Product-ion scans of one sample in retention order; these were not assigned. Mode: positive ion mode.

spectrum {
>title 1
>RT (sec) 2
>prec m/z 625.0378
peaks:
477.989 / 4; 540.006 / 11; 622.029 / 100; 623.032 / 18
}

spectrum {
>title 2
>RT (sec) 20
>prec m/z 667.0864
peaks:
158.969 / 16; 191.080 / 35; 216.927 / 4; 226.954 / 42; 259.067 / 5; 288.923 / 5; 327.054 / 29; 328.057 / 4; 362.929 / 8; 430.915 / 8;
540.004 / 4; 622.030 / 100; 623.031 / 12
}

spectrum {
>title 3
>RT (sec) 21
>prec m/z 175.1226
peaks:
70.071 / 100; 71.074 / 8; 72.088 / 5; 98.066 / 5; 116.076 / 18; 130.100 / 29; 158.093 / 5
}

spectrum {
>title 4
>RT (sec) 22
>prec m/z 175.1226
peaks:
70.071 / 100; 98.065 / 4; 112.092 / 4; 116.075 / 11; 130.102 / 29; 158.095 / 6; 175.120 / 9
}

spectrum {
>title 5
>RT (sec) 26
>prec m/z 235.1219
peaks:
70.072 / 8; 82.058 / 8; 83.065 / 5; 93.049 / 5; 110.076 / 100; 111.078 / 5; 162.106 / 11; 207.126 / 9; 217.112 / 7; 235.122 / 54
}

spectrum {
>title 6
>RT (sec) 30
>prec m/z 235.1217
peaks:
70.072 / 12; 82.058 / 10; 83.066 / 7; 110.076 / 100; 111.079 / 11; 121.044 / 6; 153.069 / 7; 154.075 / 8; 162.105 / 21; 166.064 / 7;
207.128 / 7; 217.113 / 8; 235.122 / 76
}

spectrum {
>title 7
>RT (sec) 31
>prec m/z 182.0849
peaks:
83.066 / 10; 91.060 / 100; 93.049 / 9; 95.054 / 73; 97.973 / 6; 105.049 / 7; 107.054 / 18; 109.067 / 6; 110.075 / 35; 118.070 / 13;
119.054 / 42; 119.080 / 5; 123.048 / 54; 131.979 / 6; 136.080 / 72; 137.084 / 19; 147.048 / 11
}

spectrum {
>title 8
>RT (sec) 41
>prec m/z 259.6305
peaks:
84.050 / 20; 86.102 / 92; 87.105 / 5; 110.076 / 23; 130.054 / 36; 132.106 / 100; 133.109 / 4; 155.095 / 7; 156.081 / 6
}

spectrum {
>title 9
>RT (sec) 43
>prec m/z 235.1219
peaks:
70.072 / 6; 81.052 / 4; 82.058 / 9; 83.065 / 5; 93.050 / 4; 110.076 / 100; 111.079 / 5; 162.106 / 12; 207.127 / 8; 217.111 / 7;
235.122 / 52
}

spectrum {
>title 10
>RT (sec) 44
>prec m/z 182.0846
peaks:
91.059 / 100; 92.063 / 11; 95.054 / 47; 97.973 / 8; 103.059 / 4; 105.048 / 9; 107.053 / 13; 109.072 / 4; 110.075 / 4; 113.967 / 8;
118.068 / 5; 118.946 / 4; 119.054 / 54; 120.058 / 5; 123.049 / 44; 124.052 / 5; 136.080 / 73; 137.082 / 5; 147.047 / 9; 165.059 / 6
}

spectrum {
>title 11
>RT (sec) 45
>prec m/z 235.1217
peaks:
70.071 / 7; 82.057 / 11; 83.066 / 7; 93.050 / 5; 110.076 / 100; 111.078 / 4; 154.077 / 7; 162.107 / 16; 166.065 / 5; 207.127 / 8;
217.112 / 7; 235.122 / 54
}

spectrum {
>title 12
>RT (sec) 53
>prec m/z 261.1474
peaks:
69.077 / 11; 84.050 / 23; 84.086 / 27; 86.102 / 100; 87.105 / 9; 102.061 / 9; 110.077 / 17; 129.107 / 5; 130.055 / 17; 130.092 / 7;
147.115 / 7; 148.064 / 17
}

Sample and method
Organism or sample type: Staphylococcus aureus
Instrument: maXis
Preparation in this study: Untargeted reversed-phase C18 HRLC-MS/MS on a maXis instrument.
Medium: CA-MHB
Method: RP-C18 untargeted HRLC-MS/MS, maXis
Title: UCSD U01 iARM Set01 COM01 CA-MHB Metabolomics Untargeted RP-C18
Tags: UCSD U01
